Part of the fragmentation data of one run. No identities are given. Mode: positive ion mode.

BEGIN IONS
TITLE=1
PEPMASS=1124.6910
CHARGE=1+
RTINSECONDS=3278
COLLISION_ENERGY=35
1106.6436 25
1105.7371 10
1096.6509 4
1095.8839 2
1067.7803 3
1066.6428 100
1065.7163 49
1062.7073 2
1038.6499 3
1037.7615 2
995.5676 7
994.5746 3
949.5675 1
899.6208 2
864.4801 2
863.3995 2
END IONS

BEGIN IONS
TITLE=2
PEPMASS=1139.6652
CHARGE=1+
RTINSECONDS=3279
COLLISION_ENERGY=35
1122.6510 1
1121.6030 38
1111.6008 3
1082.6184 3
1081.5332 100
1053.6729 2
1010.4963 4
914.4060 2
879.4574 1
END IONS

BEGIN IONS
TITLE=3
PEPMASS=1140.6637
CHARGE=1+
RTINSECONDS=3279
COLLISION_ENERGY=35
1122.5933 39
1121.6279 26
1112.5792 3
1111.6326 2
1083.4869 1
1082.5444 100
1081.5653 71
1054.6071 3
1053.5946 3
1011.6387 3
1010.4926 3
END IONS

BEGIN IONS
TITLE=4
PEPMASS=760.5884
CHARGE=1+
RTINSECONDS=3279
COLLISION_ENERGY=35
744.3691 19
742.7543 27
647.6580 16
617.6627 34
616.7264 34
609.6219 21
603.5168 23
574.0518 59
554.1844 44
549.0883 19
547.3425 100
543.3382 26
504.3765 24
498.5110 21
496.3315 73
493.7069 16
482.2035 24
319.1116 29
END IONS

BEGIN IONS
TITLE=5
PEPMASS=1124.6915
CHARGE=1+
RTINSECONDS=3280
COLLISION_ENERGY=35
1106.6506 21
1105.8080 6
1096.6440 3
1095.8313 1
1067.6295 3
1066.6021 100
1065.5953 20
1062.7078 1
1038.6160 3
1037.5908 1
995.6213 7
994.5399 2
949.5345 1
864.5748 2
END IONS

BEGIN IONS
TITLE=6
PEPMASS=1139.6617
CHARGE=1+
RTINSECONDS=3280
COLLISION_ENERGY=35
1122.5765 1
1121.5958 39
1111.5984 3
1082.4836 4
1081.5024 100
1053.6158 3
1010.6298 4
914.5581 1
END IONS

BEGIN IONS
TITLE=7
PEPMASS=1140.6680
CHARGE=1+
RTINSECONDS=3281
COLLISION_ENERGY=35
1122.5603 42
1121.6217 30
1112.4995 3
1111.5752 2
1083.4846 2
1082.5833 100
1081.6151 83
1054.5282 3
1053.5906 2
1011.5977 4
1010.5211 3
END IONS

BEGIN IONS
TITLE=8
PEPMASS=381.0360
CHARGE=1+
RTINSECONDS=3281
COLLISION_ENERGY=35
312.9847 100
312.0266 39
END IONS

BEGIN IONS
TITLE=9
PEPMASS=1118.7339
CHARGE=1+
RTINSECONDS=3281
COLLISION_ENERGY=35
1100.4950 57
1091.6382 31
1006.6614 23
986.3370 78
975.6677 26
946.7065 14
945.6808 16
930.6584 72
929.3936 37
837.7928 100
682.4283 13
650.0133 14
615.2231 53
END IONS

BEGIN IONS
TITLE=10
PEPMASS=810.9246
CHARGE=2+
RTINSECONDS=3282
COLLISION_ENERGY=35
1222.5854 5
1221.5209 8
1165.4761 11
1164.5076 19
1066.5007 5
1065.3583 9
994.4744 5
793.1887 9
788.7602 4
787.9340 14
737.3775 12
736.5219 100
727.6516 5
723.0807 7
722.3863 11
680.8835 7
680.0336 52
666.0128 17
END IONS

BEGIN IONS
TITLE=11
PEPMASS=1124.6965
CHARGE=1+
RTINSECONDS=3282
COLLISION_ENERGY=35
1106.5503 31
1096.5847 4
1067.5786 4
1066.6616 100
1066.0608 29
1062.5834 2
1038.6071 4
995.6401 8
994.7432 2
949.7520 1
899.5396 2
882.5582 1
864.4355 2
END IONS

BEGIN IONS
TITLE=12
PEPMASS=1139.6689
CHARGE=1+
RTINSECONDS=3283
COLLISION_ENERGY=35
1122.6122 1
1121.5897 38
1111.6167 3
1082.5312 3
1081.5577 100
1053.5632 2
1010.5166 3
914.4487 1
END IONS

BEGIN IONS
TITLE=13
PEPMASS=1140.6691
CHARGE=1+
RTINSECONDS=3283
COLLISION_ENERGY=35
1122.6044 40
1121.9089 13
1112.4354 3
1083.5790 3
1082.6064 100
1081.7325 19
1054.6323 3
1011.6326 4
END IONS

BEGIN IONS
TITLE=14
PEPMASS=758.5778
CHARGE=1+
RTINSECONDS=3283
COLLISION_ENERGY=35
744.5422 22
741.9881 40
728.9854 26
662.5516 23
617.8262 41
594.8369 43
575.4528 30
553.2558 28
547.2889 100
527.4177 20
505.0217 29
504.1242 38
498.5346 17
496.3624 42
478.4900 59
399.2887 20
397.4870 20
377.0963 39
END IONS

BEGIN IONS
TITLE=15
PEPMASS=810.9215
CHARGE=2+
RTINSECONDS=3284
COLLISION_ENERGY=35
1222.4994 4
1221.4965 7
1165.5127 9
1164.5413 16
1066.4908 3
1065.4111 9
994.3201 4
801.7150 4
793.2105 5
788.5480 10
787.7766 10
737.3755 12
736.5168 100
727.8340 5
722.5300 12
680.5278 29
679.8422 30
666.0705 13
END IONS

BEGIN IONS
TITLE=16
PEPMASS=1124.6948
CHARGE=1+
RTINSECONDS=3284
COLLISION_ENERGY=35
1106.5647 25
1096.5107 4
1067.6252 4
1066.5217 100
1062.7393 1
1038.5422 3
995.5458 6
949.6156 1
899.6526 1
864.5546 2
END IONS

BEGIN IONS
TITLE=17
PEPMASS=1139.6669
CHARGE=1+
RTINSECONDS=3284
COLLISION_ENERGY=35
1122.6002 2
1121.5278 37
1111.7192 3
1082.5928 3
1081.5442 100
1053.5516 3
1010.4648 4
914.6068 1
879.5214 1
END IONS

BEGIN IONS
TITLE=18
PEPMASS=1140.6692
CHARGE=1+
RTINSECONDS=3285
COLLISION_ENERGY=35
1123.4323 1
1122.6340 38
1121.7576 18
1112.5210 3
1111.5792 1
1083.6466 2
1082.5627 100
1081.5449 41
1054.6206 3
1053.5571 1
1011.6188 4
1010.4780 2
END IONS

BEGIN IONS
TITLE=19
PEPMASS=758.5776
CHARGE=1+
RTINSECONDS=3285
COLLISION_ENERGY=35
743.3762 16
742.4949 15
687.3000 40
619.6017 25
616.6298 81
564.8134 28
553.8070 16
547.2283 100
508.4257 24
504.6545 28
503.8309 39
497.4266 49
496.4104 50
441.5378 15
439.2570 18
417.0958 16
396.9691 29
259.2200 23
END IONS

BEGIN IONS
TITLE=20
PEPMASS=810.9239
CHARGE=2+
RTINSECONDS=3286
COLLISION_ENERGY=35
1222.6018 5
1221.5498 8
1165.5620 11
1164.4784 17
1065.4653 8
994.3359 4
794.0761 4
793.1983 8
787.9932 17
737.4494 7
736.5789 100
728.1196 3
722.5809 16
680.8964 6
680.0599 47
666.5135 9
665.7464 7
308.1325 4
END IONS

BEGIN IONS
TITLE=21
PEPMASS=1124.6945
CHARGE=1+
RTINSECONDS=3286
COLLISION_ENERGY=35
1106.5836 24
1105.7444 2
1096.6805 5
1067.5664 4
1066.6365 100
1065.8160 22
1062.7954 1
1038.6694 4
995.6611 7
994.4673 2
949.6399 1
899.2429 2
864.4924 2
END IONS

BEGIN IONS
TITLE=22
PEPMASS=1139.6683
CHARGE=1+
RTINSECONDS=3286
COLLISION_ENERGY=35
1122.6306 2
1121.5603 36
1111.5276 3
1082.5410 4
1081.5214 100
1053.5619 3
1010.5106 4
914.4401 2
879.4766 1
END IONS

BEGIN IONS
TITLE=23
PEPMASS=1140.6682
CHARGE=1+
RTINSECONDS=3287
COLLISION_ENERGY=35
1122.6249 43
1121.6237 29
1112.6195 2
1111.5642 2
1083.6049 2
1082.5953 100
1081.5667 77
1054.6317 3
1053.6008 2
1011.5613 3
1010.5142 3
914.7410 1
END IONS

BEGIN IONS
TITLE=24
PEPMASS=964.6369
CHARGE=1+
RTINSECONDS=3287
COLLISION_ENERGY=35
947.5692 72
946.7776 60
943.7375 48
928.1418 33
903.7086 38
890.9769 23
872.6856 28
836.0063 36
794.8443 40
782.4930 32
750.0580 43
628.5887 27
608.5096 28
579.0900 53
554.1434 100
479.4278 32
445.3483 31
313.1675 41
END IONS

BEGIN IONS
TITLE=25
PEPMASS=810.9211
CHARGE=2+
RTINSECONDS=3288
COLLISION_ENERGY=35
1222.6647 7
1221.4800 11
1165.5426 21
1164.4773 30
1066.4547 6
1065.4458 12
994.3765 6
801.5729 6
793.1791 12
788.5704 16
787.7934 17
736.9335 88
736.2658 100
723.1103 12
722.3077 14
680.5126 41
679.7916 59
666.0141 29
END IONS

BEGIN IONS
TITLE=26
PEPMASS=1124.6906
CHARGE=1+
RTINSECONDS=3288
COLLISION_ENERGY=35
1107.5939 1
1106.6465 25
1105.6545 10
1096.6047 4
1095.6542 1
1067.5658 4
1066.5635 100
1065.5798 41
1062.5594 1
1038.5800 4
1037.6487 2
995.5847 7
994.5776 4
949.5914 2
898.4667 1
864.4224 2
863.4163 1
END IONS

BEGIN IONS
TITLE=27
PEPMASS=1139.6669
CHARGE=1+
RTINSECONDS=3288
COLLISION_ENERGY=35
1122.5618 1
1121.5706 40
1111.5417 2
1082.6533 4
1081.5835 100
1077.6908 1
1053.5635 3
1010.4991 5
879.2892 1
END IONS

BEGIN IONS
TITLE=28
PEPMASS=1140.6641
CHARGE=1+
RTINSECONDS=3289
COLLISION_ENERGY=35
1122.5549 43
1121.5593 12
1112.6069 3
1083.6141 2
1082.5660 100
1081.5580 33
1054.6099 2
1053.7290 2
1011.5482 4
1010.6704 2
915.5829 1
880.6414 1
END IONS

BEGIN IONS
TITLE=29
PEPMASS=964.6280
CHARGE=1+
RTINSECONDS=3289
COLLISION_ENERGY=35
947.7222 31
946.9768 52
930.2477 23
928.3343 57
918.4951 18
913.9349 23
886.2385 51
738.4742 50
727.2424 44
711.4029 20
709.7434 24
685.7491 100
681.2896 79
654.4357 36
573.6449 32
535.4362 20
507.3947 48
367.3397 60
END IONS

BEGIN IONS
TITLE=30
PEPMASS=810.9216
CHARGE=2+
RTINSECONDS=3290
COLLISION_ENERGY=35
1222.5127 8
1221.5132 10
1165.4993 14
1164.5402 22
1065.3992 12
994.4211 7
801.6841 6
793.2819 8
788.4626 19
787.8079 17
736.9893 82
736.2785 100
727.4801 6
722.9804 9
722.3738 12
680.8997 7
680.0523 74
665.9890 19
END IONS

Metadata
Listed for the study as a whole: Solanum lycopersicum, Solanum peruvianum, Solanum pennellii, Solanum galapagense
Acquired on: LTQ-FT (Thermo Fisher Scientific)
Sample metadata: cultivar: Micro-Tom; tissue: fruit; organism: Solanum lycopersicum
Project: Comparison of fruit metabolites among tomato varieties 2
